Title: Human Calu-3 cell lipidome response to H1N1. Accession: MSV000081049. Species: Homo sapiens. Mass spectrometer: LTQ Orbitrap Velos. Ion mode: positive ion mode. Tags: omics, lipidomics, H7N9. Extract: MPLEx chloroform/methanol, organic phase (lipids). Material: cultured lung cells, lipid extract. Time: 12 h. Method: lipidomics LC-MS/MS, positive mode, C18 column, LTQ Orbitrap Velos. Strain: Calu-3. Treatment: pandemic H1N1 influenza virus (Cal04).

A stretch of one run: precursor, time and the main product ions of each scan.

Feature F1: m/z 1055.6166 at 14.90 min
531.362 3
547.267 99
547.900 5
587.336 8
914.766 7
933.823 3
955.384 5
995.666 21
998.596 4
1011.600 10
1017.557 5
1019.503 5
1022.721 4
1037.504 12
1040.437 3
1055.607 100

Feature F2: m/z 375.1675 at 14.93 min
263.043 45
319.105 100
375.167 59

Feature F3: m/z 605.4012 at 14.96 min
93.069 11
95.084 100
97.100 54
107.084 9
109.100 64
111.115 25
121.099 37
123.115 33
125.130 5
135.115 35
137.131 12
149.131 16
151.147 10
153.127 6
163.145 9
165.162 7
247.238 12
265.249 38
267.264 9
319.099 8
549.161 9
563.213 22

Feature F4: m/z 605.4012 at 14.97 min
321.332 6
325.277 3
341.404 2
487.568 3
509.320 7
516.376 2
529.238 3
531.071 4
532.265 2
545.212 8
546.374 15
547.415 100
549.313 5
559.317 2
562.399 8
570.477 3
587.026 3
587.682 6
588.448 3

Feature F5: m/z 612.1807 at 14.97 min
147.115 11
149.043 27
215.139 14
221.081 25
223.048 66
223.079 9
260.988 13
271.201 23
279.110 100
281.046 10
285.004 26
287.004 19
299.058 16
301.058 7
355.065 18
357.065 29
375.158 10
402.979 11
406.996 9
483.037 9
500.104 10
539.090 21

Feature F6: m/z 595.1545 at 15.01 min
215.136 2
223.137 3
271.174 5
279.078 10
280.077 2
335.151 28
389.007 8
406.988 6
449.375 5
483.064 12
509.097 12
510.117 2
539.145 100
540.179 4
565.150 41
566.168 11
577.313 6
578.305 5

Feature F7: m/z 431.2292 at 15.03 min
98.983 23
208.950 6
210.946 3
263.043 8
319.105 57
375.167 100
431.223 3

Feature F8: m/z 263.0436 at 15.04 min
83.077 3
123.109 5
132.992 2
139.082 4
141.027 4
149.134 3
163.141 3
165.178 9
167.002 5
175.157 5
177.115 4
178.992 2
189.184 5
203.253 3
204.067 3
217.098 16
230.926 3
235.177 2
244.190 4
245.246 100
246.304 3

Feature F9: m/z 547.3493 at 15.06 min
184.069 10
305.150 3
321.091 3
341.098 6
353.265 3
371.271 5
376.178 4
403.211 3
427.407 4
432.321 4
446.110 3
453.101 7
462.219 3
473.405 5
487.351 100
488.384 16
503.363 5
515.324 8
528.730 7
529.511 18
530.519 32
538.649 20

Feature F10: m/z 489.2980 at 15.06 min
319.104 4
320.108 14
321.111 13
375.166 9
376.170 67
377.173 100
432.233 4
433.235 21

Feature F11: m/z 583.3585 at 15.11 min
283.056 9
341.138 10
401.109 8
439.255 9
467.393 9
473.187 61
498.775 8
509.368 9
512.088 7
523.260 23
525.276 100
526.039 8
527.331 17
537.468 7
538.611 13
541.236 12
543.183 8
547.391 11
565.229 55
566.392 47
571.526 19
583.364 69

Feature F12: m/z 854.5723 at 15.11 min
117.090 6
121.063 18
131.068 13
133.084 100
135.079 4
147.078 17
149.094 10
163.109 6
165.089 13
167.104 3
175.094 7
177.110 19
184.070 3
191.104 7
193.119 4
209.114 5
247.202 61
273.217 8
289.247 5
291.228 65
669.467 5
767.447 6

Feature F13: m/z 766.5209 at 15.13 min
117.089 3
121.063 20
131.068 11
133.084 100
135.078 4
147.078 14
149.094 8
163.109 5
165.088 17
167.103 2
175.094 4
177.110 18
184.070 3
191.103 5
193.119 4
209.113 5
211.131 3
247.202 64
273.218 8
289.249 3
291.228 70
668.468 5

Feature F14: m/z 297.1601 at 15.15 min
91.053 100
105.069 4
117.068 5
129.068 19
141.068 5
167.083 16
181.099 35
193.099 55
205.098 71
219.114 55
297.160 15

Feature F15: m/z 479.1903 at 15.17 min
111.019 3
147.019 3
149.034 4
161.034 30
163.050 68
165.065 11
175.013 4
175.049 2
179.044 52
181.024 2
189.028 9
193.060 100
227.044 8
245.090 9
273.025 6
283.106 9
367.066 9
391.102 4
423.127 86
447.162 10
479.189 66

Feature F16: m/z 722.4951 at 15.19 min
121.063 16
131.069 8
133.084 100
135.079 2
147.078 16
149.094 5
163.110 4
165.089 16
167.104 2
175.094 6
177.110 20
184.070 9
191.103 6
193.119 3
209.114 6
211.130 2
221.136 3
247.202 50
273.217 7
289.249 3
291.228 71
335.254 4

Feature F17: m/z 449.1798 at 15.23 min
97.004 9
117.009 100
147.019 47
149.034 12
159.018 5
165.029 28
179.044 13
197.054 6
210.989 4
211.049 3
213.004 16
215.080 5
228.999 2
243.015 76
323.173 4
331.081 3
353.182 7
361.091 13
371.194 4
387.143 4
417.153 15
449.179 6

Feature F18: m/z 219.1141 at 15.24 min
137.009 6
141.006 100
178.045 16
191.209 4
201.154 9

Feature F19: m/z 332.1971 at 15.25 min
119.084 36
128.951 8
136.110 19
166.122 8
177.838 9
240.267 15
248.197 22
282.257 8
283.974 8
290.243 100

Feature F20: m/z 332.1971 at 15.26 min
117.085 4
136.060 7
193.080 7
203.255 7
211.116 4
212.199 7
219.147 24
222.058 8
230.275 5
242.183 4
247.127 9
253.077 10
254.054 10
270.196 5
271.983 13
279.066 6
290.337 41
304.161 6
314.194 100
315.249 13
318.069 6
323.724 6

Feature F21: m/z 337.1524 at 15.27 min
107.047 5
171.103 4
177.111 4
193.111 4
223.093 9
225.151 4
233.120 7
235.758 6
245.009 4
249.142 11
251.087 4
277.184 14
279.175 14
280.131 5
281.227 7
295.220 4
301.245 19
302.180 5
305.315 7
318.199 8
319.278 100
320.248 11

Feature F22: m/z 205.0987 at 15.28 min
93.046 10
95.083 9
107.062 5
146.913 24
149.056 100
159.136 12
163.169 8
187.142 61
187.974 14
197.169 8
199.004 29
202.106 74

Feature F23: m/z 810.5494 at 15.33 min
117.090 3
120.965 8
121.063 18
131.069 10
133.084 100
135.079 5
147.079 17
149.094 8
163.109 5
165.089 14
175.094 6
177.110 18
191.104 6
193.119 5
207.995 50
209.115 5
247.202 59
273.217 7
289.249 4
291.228 63
603.527 11
625.508 5

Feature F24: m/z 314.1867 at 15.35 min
91.053 47
92.056 14
105.032 100
106.036 41
107.048 5
111.043 7
133.062 6
166.997 4
181.099 6
193.098 14
194.101 12
199.198 3
206.090 4
209.092 11
210.097 24
218.102 11
236.110 6
255.886 18
272.159 4
273.932 4
274.966 11
296.146 11

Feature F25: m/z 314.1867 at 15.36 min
105.063 6
106.029 5
175.062 3
182.197 4
194.118 5
206.116 4
208.203 5
210.193 6
218.192 4
219.044 50
227.134 3
236.126 5
240.209 5
242.908 3
253.256 4
256.103 3
258.133 3
268.186 2
272.191 4
296.273 28
297.112 100
298.186 3

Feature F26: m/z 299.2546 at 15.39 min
91.053 100
92.056 94
93.060 18
105.032 13
130.071 13
168.086 9
181.100 7
182.102 21
183.105 14
193.099 11
194.102 36
195.105 27
205.098 7
206.101 46
207.105 50
220.117 26
221.120 34
243.015 22
253.192 13
271.077 9
281.186 8
282.140 16

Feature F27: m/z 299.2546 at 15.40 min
142.115 5
159.156 3
168.142 2
181.123 3
182.166 12
183.065 12
187.085 2
194.169 5
195.162 5
199.063 13
206.198 9
207.125 5
211.137 2
219.137 8
220.068 62
221.078 100
239.089 4
243.161 2
271.209 3
281.211 22
282.206 3

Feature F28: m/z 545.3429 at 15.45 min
122.988 9
137.054 7
310.304 11
351.044 12
369.213 10
371.172 13
383.209 8
395.365 17
405.176 9
406.022 10
426.937 13
439.201 9
445.279 10
455.477 19
469.343 11
483.181 9
485.298 33
489.321 33
500.315 10
527.412 100
528.470 33
535.938 19

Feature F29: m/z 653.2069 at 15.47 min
241.302 5
366.989 7
399.236 5
435.433 9
477.464 7
499.966 5
510.435 5
533.427 8
547.067 9
568.327 7
579.045 9
589.519 8
590.499 13
592.451 6
593.181 11
597.297 100
609.140 7
610.282 6
617.274 6
621.168 7
635.245 45
636.260 35

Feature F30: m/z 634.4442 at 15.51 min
93.069 4
95.084 8
97.100 4
109.099 5
119.048 3
121.063 60
121.099 4
131.068 5
133.084 98
135.079 6
135.115 6
147.078 30
149.094 13
163.110 9
165.089 30
177.110 13
191.104 5
193.120 4
209.115 7
247.202 100
273.217 4
291.228 71

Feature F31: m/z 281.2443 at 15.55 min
97.136 4
110.066 5
123.084 6
143.071 4
149.160 4
151.135 2
161.040 2
167.201 6
169.216 9
171.158 7
179.125 8
180.942 6
199.223 8
207.091 8
209.079 4
217.053 5
221.197 18
223.147 6
237.083 7
239.081 6
245.220 25
263.209 100

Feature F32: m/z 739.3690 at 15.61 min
195.160 4
253.085 19
377.194 3
509.574 2
545.356 100
598.552 2
641.584 4
654.353 4
676.249 3
677.486 2
679.377 3
680.822 4
681.510 6
695.123 4
703.362 3
721.368 11
722.527 7
730.623 2

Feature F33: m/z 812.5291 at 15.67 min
207.996 95
454.335 5
528.466 2
605.702 88
625.644 2
627.656 67
645.705 9
669.340 2
714.616 49
724.375 2
725.625 100
727.450 4
732.338 3
794.655 9
795.668 65
796.434 6
812.532 12

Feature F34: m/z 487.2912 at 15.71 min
319.105 19
375.167 100
431.228 14

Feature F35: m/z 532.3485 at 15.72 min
319.105 4
375.167 100
431.229 84
487.290 31
532.347 5

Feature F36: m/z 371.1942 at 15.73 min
83.072 2
101.067 3
158.976 42
164.996 7
211.077 5
215.025 100
259.198 4
315.125 6
329.036 6
353.124 4
355.100 3

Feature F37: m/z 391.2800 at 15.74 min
133.084 3
149.021 100
161.034 48
167.031 7
179.044 17
241.058 2
335.040 19

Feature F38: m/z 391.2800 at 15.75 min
113.093 19
133.066 4
148.985 72
161.010 21
167.045 18
175.171 5
195.119 21
241.066 4
245.056 3
261.200 14
269.143 12
279.217 73
285.217 6
291.185 3
293.054 3
313.187 5
331.257 4
335.022 100
336.062 3
359.262 8
373.294 27
374.325 6

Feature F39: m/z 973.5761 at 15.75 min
263.044 4
319.105 30
375.167 100
431.228 11

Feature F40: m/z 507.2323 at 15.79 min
195.052 5
340.118 5
344.205 7
367.296 6
372.679 7
415.143 64
418.976 5
421.344 16
432.422 5
448.456 8
450.128 20
452.264 10
453.319 35
455.459 5
462.291 8
463.807 14
466.281 7
472.244 6
473.524 10
476.465 5
490.372 55
491.392 100

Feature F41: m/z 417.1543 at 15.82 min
91.053 1
117.008 8
133.099 1
147.018 4
147.115 16
159.018 1
159.078 1
161.130 2
165.029 4
189.161 2
210.988 2
215.080 1
215.140 4
223.049 4
228.999 22
241.059 1
279.111 5
305.030 5
361.091 12
417.153 100

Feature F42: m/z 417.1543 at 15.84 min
147.025 2
159.089 4
165.071 3
210.987 4
215.152 9
223.008 11
228.986 7
271.271 3
279.094 33
297.153 5
304.988 20
335.187 7
357.252 2
361.093 100
371.052 6
387.159 7
399.267 13
401.068 4

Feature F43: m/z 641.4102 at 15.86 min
195.043 30
331.221 22
341.321 19
368.438 18
437.311 21
453.423 38
465.421 23
493.435 18
527.368 43
543.345 64
544.639 25
545.476 26
553.452 44
556.308 22
561.395 20
566.267 25
581.291 90
585.233 89
597.602 41
609.363 25
623.293 100
624.514 39

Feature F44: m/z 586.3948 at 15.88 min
325.279 2
415.389 3
487.356 15
525.286 9
526.281 20
527.351 7
528.182 2
530.277 3
545.382 6
568.502 15
569.435 100
570.258 3
577.314 2

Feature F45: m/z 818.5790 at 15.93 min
183.929 8
331.200 11
332.342 11
499.561 8
510.327 8
531.296 9
552.408 11
569.303 9
583.645 7
605.469 12
632.780 9
633.538 100
634.470 26
681.829 11
720.849 26
728.340 15
733.416 9
762.445 19
763.163 10
784.436 9
800.571 38
801.764 23

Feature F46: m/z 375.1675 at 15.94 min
263.043 45
319.105 100
375.167 58

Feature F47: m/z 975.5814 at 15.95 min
319.104 11
320.107 9
321.110 2
375.167 86
376.170 100
377.173 32
431.228 29
432.232 33
433.235 14
487.289 3
488.294 4
489.294 2

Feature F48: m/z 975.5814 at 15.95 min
262.960 4
264.021 2
319.072 10
320.104 8
321.097 2
375.149 47
376.172 52
377.161 18
431.235 35
432.244 45
433.219 21
487.305 58
488.332 100
489.309 56

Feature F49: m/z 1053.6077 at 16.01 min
366.175 7
404.343 4
551.356 3
691.104 2
835.546 12
970.508 2
997.388 16
1017.802 2
1039.759 5
1053.601 100

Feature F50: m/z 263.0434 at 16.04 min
78.076 23
139.048 16
183.071 42
189.110 15
245.130 100

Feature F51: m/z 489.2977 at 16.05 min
90.970 3
92.022 4
263.040 6
264.047 10
319.107 7
320.109 44
321.111 43
326.968 4
330.738 3
375.151 28
376.171 53
376.229 4
377.173 100
416.225 3
431.222 6
432.213 4
487.290 5

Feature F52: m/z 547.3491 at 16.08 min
327.709 3
486.357 3
487.379 100
488.420 7
491.231 2
505.285 4
529.467 7
530.450 47
531.275 2

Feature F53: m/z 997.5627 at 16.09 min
258.208 2
375.154 6
376.147 3
431.219 5
509.272 55
510.275 100
511.099 88
511.278 55
595.497 2
671.364 2
694.564 2

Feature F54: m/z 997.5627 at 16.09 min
309.049 4
509.359 75
510.265 100
511.382 76
512.193 5
551.651 3
661.405 2
696.522 5
785.723 2
811.396 2
920.458 4
940.470 8
941.661 16
965.524 2
967.862 3
979.785 14

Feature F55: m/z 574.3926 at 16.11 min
251.250 2
255.208 3
265.149 5
310.160 3
383.179 3
403.389 5
431.358 6
433.433 3
461.277 4
487.421 100
492.533 3
502.355 4
513.242 5
516.454 5
521.206 4
530.444 9
546.232 5
547.140 48
548.146 4
556.610 22
557.567 10
565.545 3

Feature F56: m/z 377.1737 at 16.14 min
263.044 12
264.047 48
265.049 62
319.101 3
320.108 35
321.111 100
375.149 5
377.173 39

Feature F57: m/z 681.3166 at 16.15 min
194.977 100
235.064 4
293.366 4
301.357 2
309.284 3
337.318 3
375.230 3
396.347 3
427.305 4
505.427 2
593.422 8
609.519 8
610.669 2
611.365 3
619.484 4
620.572 2
624.701 2
625.432 3
635.962 3
639.901 8
663.506 47
664.542 80

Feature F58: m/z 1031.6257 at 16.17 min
529.213 5
531.404 4
918.438 3
919.331 14
920.231 3
957.557 4
973.599 7
974.488 62
975.518 100
976.438 35
1012.624 5
1014.044 5
1014.893 3
1015.897 2

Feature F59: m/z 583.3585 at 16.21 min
97.075 100
121.905 6
153.871 7
180.109 7
236.899 5
294.814 6
325.349 8
355.286 7
365.354 6
372.067 6
373.897 6
375.150 12
462.280 5
473.139 46
504.315 15
505.310 6
525.244 89
543.249 21
577.138 6

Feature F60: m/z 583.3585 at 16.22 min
339.170 2
473.270 32
511.206 2
523.510 8
525.287 100
527.126 9
551.451 3
552.860 3
565.298 9
566.521 6
574.512 3

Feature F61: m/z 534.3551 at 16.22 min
320.110 3
321.109 2
375.167 16
376.170 64
377.173 87
431.226 5
432.232 43
433.235 100
488.291 6
489.296 46
534.353 9

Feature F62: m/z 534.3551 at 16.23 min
432.271 10
433.241 15
488.461 18
489.319 100

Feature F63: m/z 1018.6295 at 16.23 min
253.244 2
276.861 2
277.028 2
281.923 2
326.925 3
413.953 6
415.178 2
416.764 2
419.218 2
421.852 2
439.442 2
511.104 6
531.253 100
532.257 95
571.192 42
589.202 15
746.444 2
752.938 2
791.348 2
827.781 3
